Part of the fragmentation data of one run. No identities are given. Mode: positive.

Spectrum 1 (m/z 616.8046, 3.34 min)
126.1246	26
145.0309	24
145.0466	20
161.1331	31
177.0532	100
255.2111	19
339.2177	23
413.9751	22
415.9721	20
416.3436	26
417.3641	22
455.9827	27
477.9842	34
558.0196	21

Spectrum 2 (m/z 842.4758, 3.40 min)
138.0358	4
224.1409	6
622.0361	6
842.4721	100

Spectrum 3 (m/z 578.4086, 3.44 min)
145.0988	6
147.1193	5
157.1052	4
161.1341	4
216.1836	4
255.2109	24
256.2158	4
273.2228	6
339.2211	6
436.2801	4
560.3890	9
561.4134	6
576.3973	19
578.4063	100

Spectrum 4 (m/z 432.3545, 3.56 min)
84.0784	5
112.0755	20
159.1167	7
161.1288	16
255.2219	7
269.0837	5
271.2021	11
273.2167	17
296.1273	5
396.3253	5
412.3107	9
414.3352	100
415.3338	23
430.3322	5

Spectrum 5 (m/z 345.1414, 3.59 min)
165.0697	21
166.0773	80
167.0815	7
201.0462	100
202.0481	15
203.0436	26

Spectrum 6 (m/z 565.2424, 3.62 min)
121.0627	6
147.0437	27
263.0709	14
265.0874	4
266.0917	6
282.1122	7
291.0654	100
292.0669	23
331.2130	5
428.1492	11
429.1613	4

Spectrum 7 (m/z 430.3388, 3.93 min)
112.0747	10
161.1311	5
255.2119	5
271.2072	6
412.3199	100
413.3250	17

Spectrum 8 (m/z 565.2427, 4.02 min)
121.0643	18
147.0435	6
171.0425	8
219.0835	7
223.0765	9
237.0910	10
247.0754	25
248.0806	7
263.0699	16
265.0864	100
266.0903	17
291.0652	51
292.0700	9
402.1682	12

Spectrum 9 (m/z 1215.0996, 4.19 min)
138.0539	15
144.0652	10
167.0376	19
186.0736	11
187.0765	12
204.0876	29
214.0733	13
217.0843	25
226.1146	11
274.0933	100
275.0836	9
288.1228	9
292.1024	26
785.3326	9

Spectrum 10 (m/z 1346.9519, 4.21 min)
126.0549	16
138.0519	21
161.0889	14
186.0747	60
197.0396	13
204.0857	51
205.0904	15
214.0734	15
217.0817	24
256.0779	25
274.0928	100
275.0986	21
292.1009	38
366.1413	22

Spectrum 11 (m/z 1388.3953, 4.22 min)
120.0819	7
126.0549	13
144.0632	11
167.0383	15
172.0576	8
186.0785	26
189.0856	10
197.0442	9
204.0865	18
217.0795	13
274.0924	100
275.1005	12
292.1017	20
293.1064	7

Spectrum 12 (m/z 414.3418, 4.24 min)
133.0999	4
145.1010	3
147.1158	6
157.1010	10
159.1147	5
175.1099	3
211.1482	4
253.1949	28
254.1990	6
271.2052	18
272.2095	3
396.3265	24
397.3297	7
414.3365	100

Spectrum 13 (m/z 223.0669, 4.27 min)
116.9720	9
135.0418	9
169.0342	35
171.0199	19
173.0115	10
190.9997	52
192.0031	11
193.0024	9
207.0331	83
207.9520	9
208.0307	28
209.0120	100
209.9253	9
210.0077	22

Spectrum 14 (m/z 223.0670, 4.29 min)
138.0093	8
151.0244	13
164.9816	8
169.0357	36
171.0130	16
191.0015	74
198.9826	7
207.0318	50
208.0347	16
209.0121	100
210.0121	19
210.0380	7
211.0059	12
214.9870	9

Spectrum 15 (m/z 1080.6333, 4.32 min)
126.0543	22
138.0547	15
144.0669	15
159.0899	13
167.0344	23
186.0763	27
189.0850	13
197.0428	27
204.0865	36
217.0824	46
256.0834	11
274.0927	100
275.0952	23
292.1044	33

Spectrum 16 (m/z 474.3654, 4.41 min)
131.0848	8
149.0953	23
161.1318	30
163.1084	5
173.1287	7
255.2135	20
273.2220	100
274.2234	22
385.3105	14
386.3156	6
396.3245	15
414.3354	80
415.3394	20
456.3484	13

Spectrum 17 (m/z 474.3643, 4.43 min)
147.1152	7
149.0958	23
161.1316	32
163.1116	15
255.2108	36
273.2209	100
274.2247	18
385.3101	24
386.3176	8
396.3234	17
397.3246	8
414.3372	86
415.3405	21
456.3470	11

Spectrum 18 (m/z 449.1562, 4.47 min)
133.1044	8
151.0214	9
160.9558	6
163.0119	9
175.0155	6
227.0460	6
254.9833	6
260.9921	9
309.2484	12
336.9787	7
337.0252	100
338.0164	11
393.0855	48
394.0899	12

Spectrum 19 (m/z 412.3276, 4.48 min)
114.0888	16
126.1272	37
149.1306	62
159.0815	18
161.1309	100
175.1128	14
255.2103	61
269.1891	86
273.2186	36
331.2189	19
394.3098	96
395.3165	39
396.3215	16
398.3409	42

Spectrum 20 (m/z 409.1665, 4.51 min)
133.0610	18
135.1153	22
147.0783	15
147.1161	19
149.1285	26
161.1313	28
173.0958	18
269.1897	100
337.2088	19
339.2212	27
340.2207	18
357.2305	17
394.3136	45
409.1636	26

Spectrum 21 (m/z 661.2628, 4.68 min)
559.2185	24
560.2239	11
561.2183	5
587.2110	7
602.0203	5
619.2400	100
620.2447	48
621.2427	19
622.2482	5

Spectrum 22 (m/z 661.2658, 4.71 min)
414.3408	5
416.3489	8
559.2175	40
560.2325	13
561.2261	10
587.2155	14
588.2191	5
601.9825	8
602.0274	9
603.0236	6
619.2385	100
620.2470	41
621.2358	14
622.2434	7

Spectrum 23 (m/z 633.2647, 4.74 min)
190.0860	15
205.0970	12
255.1121	26
256.1168	9
297.1229	12
299.1390	100
300.1408	16
327.1124	9
375.1320	9
414.3435	14
427.1549	9
428.1437	10
429.1712	17
633.2587	30

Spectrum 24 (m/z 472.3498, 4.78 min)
131.0826	11
140.1021	6
145.1006	8
149.0972	13
161.1319	24
163.1100	15
271.2053	90
272.2070	28
383.2986	27
394.3103	19
395.3078	6
412.3219	100
413.3217	26
472.3430	16

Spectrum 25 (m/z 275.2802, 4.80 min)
88.0736	23
102.0907	12
102.9525	5
106.0864	61
212.2382	15
230.2510	38
231.2501	5
256.2242	7
256.2631	100
257.2740	8
275.2771	92

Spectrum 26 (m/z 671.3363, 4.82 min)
160.0013	8
209.0852	7
226.1108	8
259.0843	12
347.0916	10
365.1054	14
409.1740	10
416.3049	9
416.3582	10
421.1350	15
509.2744	100
510.2824	20
602.0188	21
623.0118	8

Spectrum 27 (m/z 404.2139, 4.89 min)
91.0524	8
93.0676	8
99.0382	6
105.0683	100
106.0683	6
107.0767	15
111.0449	8
117.9555	10
121.0625	55
129.0573	11
161.0121	6
185.0092	6
238.0321	6
339.2219	9

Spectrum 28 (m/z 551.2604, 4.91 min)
95.0848	14
107.0842	13
109.0272	10
121.0993	16
135.1151	26
145.1006	12
149.1293	18
159.1166	12
173.1329	11
205.1944	21
215.1793	81
233.1903	100
234.1945	12
325.2413	13

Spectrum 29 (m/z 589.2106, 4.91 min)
182.9985	20
201.0073	30
219.0190	18
246.9580	26
264.9701	72
282.9797	84
289.1513	23
300.9932	100
307.1594	77
357.0197	16
363.1853	21
375.0305	29
558.0187	23
571.1802	16

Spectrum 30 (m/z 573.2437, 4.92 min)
115.0380	7
123.0387	4
123.1190	4
165.0478	4
213.0459	10
230.9991	10
249.0043	9
341.0435	9
347.2202	100
348.2198	25
439.2534	5

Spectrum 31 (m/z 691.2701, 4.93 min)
513.1762	9
514.1785	6
526.1833	6
600.2247	8
601.2249	8
602.0219	8
614.2364	6
622.0282	5
659.2419	12
660.2438	24
661.2495	15
673.2482	12
674.2511	7
691.2631	100

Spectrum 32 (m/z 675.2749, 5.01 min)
573.2339	17
574.2510	5
575.2368	5
601.2342	10
633.2561	100
634.2551	47
635.2580	25
636.2649	4
672.3198	11
675.2659	28

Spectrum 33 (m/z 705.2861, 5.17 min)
110.0703	55
120.0805	34
143.0843	31
217.0764	35
345.1310	34
367.2095	34
514.1807	41
614.2229	48
616.2446	33
644.0150	100
646.2601	65
673.2402	35
674.2537	63
687.2759	33

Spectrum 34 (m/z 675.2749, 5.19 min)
497.1813	4
498.1880	2
499.1952	1
557.1993	3
616.2137	3
643.2403	14
644.2452	28
645.2493	18
646.2499	7
647.2605	2
657.2577	19
658.2584	8
659.2569	5
675.2670	100

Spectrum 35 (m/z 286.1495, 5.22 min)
115.0546	15
135.0440	34
143.0467	25
151.0983	5
171.0432	15
173.0607	8
201.0540	100
202.0560	14

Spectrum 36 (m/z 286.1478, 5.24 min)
115.0522	20
135.0426	31
143.0488	22
159.0443	6
171.0432	21
173.0587	12
201.0543	100
202.0602	12
286.1442	7

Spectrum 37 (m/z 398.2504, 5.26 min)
115.9592	91
133.9703	100
177.9873	28
247.9306	34
248.0891	30
311.9452	34
321.2130	28
331.9587	35
333.9573	43
337.2053	36
339.2150	78
357.2248	27
373.9676	36
393.9803	32

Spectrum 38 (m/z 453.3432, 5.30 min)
121.0995	28
145.0997	32
159.1161	30
161.1294	31
173.1333	30
175.1477	30
187.1482	56
189.1633	100
201.1638	92
203.1780	36
213.1647	43
215.1825	40
219.1733	48
407.3296	31

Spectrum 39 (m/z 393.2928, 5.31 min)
209.1302	9
218.1288	5
292.2027	10
293.1850	9
302.1852	22
317.1708	4
373.9700	5
376.1993	4
376.2583	100
377.2610	26

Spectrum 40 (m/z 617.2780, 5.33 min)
176.9917	4
203.0500	5
265.0042	8
283.0182	100
335.2570	36
336.2579	7
540.0052	9

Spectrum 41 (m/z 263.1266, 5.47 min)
97.0276	15
98.9748	26
105.0687	12
112.9893	11
116.9850	14
131.0005	92
134.9947	10
149.0107	100
167.0228	63
170.9971	9
185.0310	9
191.0213	15
195.0180	13
203.0257	11

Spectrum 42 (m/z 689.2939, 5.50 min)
497.1824	14
539.9956	11
556.2004	18
557.2006	19
558.1924	10
602.0247	12
657.2578	43
658.2621	100
659.2632	63
660.2635	38
661.2587	11
671.2697	70
672.2760	25
673.2719	16

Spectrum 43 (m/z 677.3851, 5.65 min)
109.0994	7
121.0987	9
135.1154	11
149.1304	12
159.1154	7
163.1473	8
173.1311	9
187.1469	8
243.2091	25
261.2198	100
262.2241	18
279.2306	8
335.2556	25
353.2659	18

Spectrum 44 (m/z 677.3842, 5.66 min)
109.0993	10
121.0998	11
135.1152	12
149.1309	17
159.1151	9
161.1302	8
163.1468	9
173.1311	12
243.2091	24
261.2197	100
262.2223	19
279.2292	8
335.2561	25
353.2671	17

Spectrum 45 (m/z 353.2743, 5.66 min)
95.0832	67
105.0704	34
107.0844	53
109.0985	47
119.0855	38
121.0996	79
131.0831	37
135.1154	68
145.1011	45
147.1146	46
149.1306	35
173.1297	44
187.1480	34
261.2210	100

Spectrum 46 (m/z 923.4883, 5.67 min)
437.1924	82
438.1957	21
509.2704	100
510.2758	26
511.2758	4

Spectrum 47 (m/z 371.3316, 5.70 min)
204.9765	5
211.2061	5
247.9367	6
268.2629	100
269.2703	9

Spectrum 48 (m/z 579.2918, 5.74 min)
135.1154	12
147.1161	6
149.1310	11
159.1169	9
163.1478	11
173.1310	11
187.1477	6
243.2106	29
244.2153	7
261.2211	100
262.2257	23
335.2567	17
353.2680	24
354.2754	7

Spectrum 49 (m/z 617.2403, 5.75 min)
182.9949	14
201.0050	17
219.0187	14
240.9690	14
246.9591	18
264.9683	42
282.9795	89
300.9915	100
317.1758	75
318.1871	15
335.1900	65
375.0306	26
540.0067	24
557.2041	15

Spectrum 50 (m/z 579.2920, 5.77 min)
109.0995	6
121.1003	8
135.1159	10
149.1316	12
159.1166	8
161.1311	6
163.1472	11
173.1318	12
187.1477	9
243.2099	30
261.2213	100
262.2245	21
335.2576	12
353.2680	19

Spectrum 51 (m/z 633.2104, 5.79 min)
198.9680	13
218.9987	10
262.9348	12
270.9577	11
298.9515	23
332.1480	12
333.1497	100
334.1558	22
335.2586	13
336.2577	10
371.9831	14
372.9917	30
374.9840	16
410.1917	9

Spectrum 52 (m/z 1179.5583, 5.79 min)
230.9890	6
249.0040	4
274.0901	5
341.0561	8
375.2506	100
376.2596	20
583.2608	10
601.2646	74
602.2668	28
603.2556	4
623.2469	5

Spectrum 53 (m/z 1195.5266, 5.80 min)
104.1063	5
138.0557	6
184.0758	10
271.1458	6
335.2199	5
375.2541	5
468.3093	6
601.2709	6
602.2570	6
617.2313	100
618.2313	21
619.2431	11
622.0211	11
623.2534	13

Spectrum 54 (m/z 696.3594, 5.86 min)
243.2102	10
261.2217	34
262.2248	8
277.1389	42
293.0541	10
335.2606	11
353.2675	10
358.1642	100
358.6660	38
359.1659	13
534.2938	8
537.3028	95
538.3093	15
615.3237	10

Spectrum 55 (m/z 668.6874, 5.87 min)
121.0978	15
130.9975	13
156.0315	19
277.1359	35
293.0556	19
311.0625	38
317.1801	14
321.0479	16
335.1894	17
358.1635	81
358.6663	17
455.1085	19
622.0276	100
623.0364	23

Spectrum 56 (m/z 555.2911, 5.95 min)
97.1010	12
109.0991	12
121.0995	25
123.1158	14
135.1157	43
137.1313	16
149.1345	18
163.1456	12
219.2094	69
220.2123	18
237.2214	100
238.2292	15
255.2275	9
311.2569	61

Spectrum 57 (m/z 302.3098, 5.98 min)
88.0770	9
89.0814	6
106.0836	14
213.1628	5
245.1245	5
258.2751	9
267.9193	8
284.2919	29
285.2935	7
302.3079	100

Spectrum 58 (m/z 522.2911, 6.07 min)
93.0689	4
95.0832	8
105.0694	5
109.1001	8
135.1153	5
147.1188	5
173.0230	7
175.1471	4
184.0755	12
185.0776	4
263.2339	6
337.2744	100
338.2767	32
350.2700	8

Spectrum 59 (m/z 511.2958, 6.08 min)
86.0953	5
104.1052	12
124.9989	11
184.0739	91
185.0767	5
449.2567	5
511.2895	100

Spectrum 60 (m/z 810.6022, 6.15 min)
114.0925	44
120.0787	31
135.1191	26
147.1132	25
255.2118	100
373.2209	23
395.2438	21
399.3288	22
457.2329	23
509.9879	25
622.0416	22
792.5665	49
793.5649	23
793.6168	25

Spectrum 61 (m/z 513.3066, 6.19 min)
86.0949	7
104.1057	42
135.1189	5
146.9803	12
184.0717	10
216.9794	5
311.1845	6
311.2593	23
322.9646	6
413.1970	4
447.1785	6
457.2336	100
458.2437	5
476.3067	7

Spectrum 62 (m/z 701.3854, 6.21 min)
104.1040	40
126.0503	24
275.2086	28
421.1261	36
539.3057	100
540.3278	35
570.1218	23
620.9523	23
644.0040	78

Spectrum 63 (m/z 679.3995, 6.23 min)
95.0846	7
109.0998	8
121.1010	10
123.1172	11
133.0995	7
161.1327	7
163.1473	14
245.2267	60
246.2281	12
263.2368	100
264.2391	20
337.2749	57
338.2762	15
622.0336	10

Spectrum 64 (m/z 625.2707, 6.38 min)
477.9904	7
540.0059	16
541.0089	4
558.0154	5
622.0292	100
623.0328	32
625.2625	7

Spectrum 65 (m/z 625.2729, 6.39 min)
477.9891	5
540.0064	15
558.0183	5
622.0291	100
623.0328	31

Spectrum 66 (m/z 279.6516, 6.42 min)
86.0961	18
104.1062	19
124.9979	63
131.0022	11
162.9447	12
172.9515	21
180.9577	12
181.0251	18
184.0732	100
185.0753	12
190.9631	41
198.9671	11
216.9778	35
228.9781	16

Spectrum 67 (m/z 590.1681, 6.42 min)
104.1022	8
124.9998	11
184.0731	41
240.1034	56
241.1065	11
313.2773	14
319.1968	23
320.1928	10
337.1681	13
337.2068	100
338.2091	11
355.2226	7
360.2307	6
395.0693	6

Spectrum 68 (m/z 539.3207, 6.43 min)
104.1052	14
105.1120	5
146.9800	100
181.0270	4
184.0730	17
240.0961	14
263.2357	4
337.2089	8
337.2728	97
338.2768	9
359.2563	9
473.2000	5
483.2484	61
502.2708	4

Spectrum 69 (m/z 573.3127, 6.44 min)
98.9827	5
155.0102	16
173.0195	4
239.2407	4
313.2729	100
314.2773	23

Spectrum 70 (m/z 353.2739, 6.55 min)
91.0539	35
93.0696	38
95.0828	46
107.0842	61
121.0994	69
131.0850	42
135.1153	48
145.1003	46
149.1326	51
159.1157	32
163.1483	37
173.1324	48
187.1492	35
261.2212	100

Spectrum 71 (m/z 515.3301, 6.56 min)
95.0836	15
107.0839	18
109.1002	24
121.1006	25
123.1160	15
135.1155	28
149.1310	21
159.1155	13
161.1329	17
173.1318	15
243.2108	33
261.2209	100
262.2251	19
335.2574	18

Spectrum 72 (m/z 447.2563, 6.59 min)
95.0814	14
105.0685	11
107.0865	22
109.0993	19
112.9983	47
117.0685	10
121.1010	14
135.1137	12
149.1338	18
169.0247	15
261.2194	23
335.2588	100
336.2621	22
419.1795	9

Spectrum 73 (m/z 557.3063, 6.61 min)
95.0839	24
104.1061	14
109.1022	17
123.1234	6
184.0730	34
221.2269	8
239.2367	61
240.2418	16
257.2466	23
282.9746	6
313.2338	5
313.2741	100
314.2803	32
520.3470	10

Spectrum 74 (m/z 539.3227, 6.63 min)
104.1062	39
146.9811	15
184.0733	7
337.2052	9
337.2734	19
473.1965	11
483.2480	100
484.2517	5
502.3294	10

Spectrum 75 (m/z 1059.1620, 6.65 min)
104.1058	40
184.0728	10
483.2488	45
484.2513	8
520.3397	22
534.3553	5
542.3210	100
543.3264	19
544.3376	19

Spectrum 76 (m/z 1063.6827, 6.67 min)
104.1058	33
184.0727	67
483.2495	11
502.3289	7
520.3389	100
521.3438	22
542.3206	23
543.3259	6
544.3400	90
545.3424	28
546.3433	7
1063.6674	13

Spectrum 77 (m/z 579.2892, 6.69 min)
230.9941	10
249.0041	14
341.0470	7
353.2656	100
354.2702	26

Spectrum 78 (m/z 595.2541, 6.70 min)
182.9946	10
201.0072	18
246.9578	13
264.9683	39
282.9789	94
300.9915	100
301.9899	11
313.2057	17
331.2168	40
357.0147	11
369.2336	14
375.0256	20
387.2414	14
535.2289	16

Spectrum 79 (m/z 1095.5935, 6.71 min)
190.9999	7
239.2367	28
240.2407	5
313.2732	10
539.2878	100
540.2909	27
541.2889	8

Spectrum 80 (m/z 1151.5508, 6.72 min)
595.2442	100
596.2486	23
597.2433	10
613.2550	20
614.2604	6

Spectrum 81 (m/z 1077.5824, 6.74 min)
184.0726	29
190.9979	10
239.2411	25
257.2463	5
313.2745	22
314.2692	4
502.3276	7
520.3406	67
521.3358	24
539.2919	100
540.2932	21
541.2944	16
595.2549	10

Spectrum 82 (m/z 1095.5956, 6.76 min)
191.0017	5
239.2370	28
313.2720	12
537.3035	87
538.3064	29
539.2883	100
540.2925	23
541.2882	6

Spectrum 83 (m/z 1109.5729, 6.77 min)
239.2381	5
313.2730	16
331.2809	4
539.2881	5
595.2458	100
596.2485	27
597.2418	10
613.2568	22
614.2687	5
1109.5582	23

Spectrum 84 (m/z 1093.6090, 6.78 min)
191.0029	4
239.2368	25
240.2397	4
313.2718	11
537.3026	100
538.3073	22
539.2887	99
540.2934	12
541.2864	5

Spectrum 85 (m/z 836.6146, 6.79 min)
111.0787	25
253.1935	83
254.2004	37
261.2217	48
271.2015	59
293.0438	24
313.2733	28
552.2672	23
595.2408	64
596.2448	33
818.5882	28
833.4637	100
834.4610	61

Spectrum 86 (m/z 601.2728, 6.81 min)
149.0847	18
155.0067	24
270.9861	100
282.9688	19
304.9836	34
339.2881	37
345.0182	28
598.2466	36

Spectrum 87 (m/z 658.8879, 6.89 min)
95.0842	9
161.1321	18
239.2376	41
240.2393	18
257.2451	9
311.0644	11
313.2742	45
314.2762	26
347.1721	21
347.6729	13
416.3495	21
587.3157	9
622.0287	23
658.8816	100

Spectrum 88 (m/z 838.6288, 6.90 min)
114.0916	3
135.1167	1
147.1161	2
161.1324	4
173.1346	1
255.2110	15
256.2158	3
261.2208	3
273.2225	2
423.2768	2
695.4835	2
820.6056	5
821.6037	3
838.6176	100

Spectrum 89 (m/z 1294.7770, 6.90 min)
145.0486	3
255.2110	10
261.2199	5
273.2240	6
398.3409	8
399.3417	2
405.2610	4
416.3497	17
417.3576	5
423.2698	4
677.3735	3
838.6113	5
839.6213	3
1294.7598	100

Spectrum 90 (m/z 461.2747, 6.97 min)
95.0846	19
98.9820	25
107.0838	9
109.1002	13
121.0984	22
127.0141	15
135.1152	13
145.0997	11
155.0088	13
183.0397	16
201.0480	15
261.2164	11
335.2586	100
336.2586	19

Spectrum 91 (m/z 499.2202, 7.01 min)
104.1030	6
136.9288	7
172.9524	6
184.0739	100
185.0760	28
218.9948	41
257.0092	22
317.1770	22
335.1595	8
335.1897	17
425.1911	5
437.2035	8
471.1829	11
481.1938	7

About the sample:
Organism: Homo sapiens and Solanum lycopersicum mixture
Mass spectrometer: maXis
Preparation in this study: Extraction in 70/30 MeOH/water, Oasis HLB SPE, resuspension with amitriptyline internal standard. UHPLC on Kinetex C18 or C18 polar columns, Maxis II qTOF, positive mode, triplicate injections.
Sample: serum percent: 50; material: mixture of human serum (NIST SRM 1950), human fecal extracts and tomato seedling extract; extract: 70/30 methanol/water, SPE Oasis HLB
Project: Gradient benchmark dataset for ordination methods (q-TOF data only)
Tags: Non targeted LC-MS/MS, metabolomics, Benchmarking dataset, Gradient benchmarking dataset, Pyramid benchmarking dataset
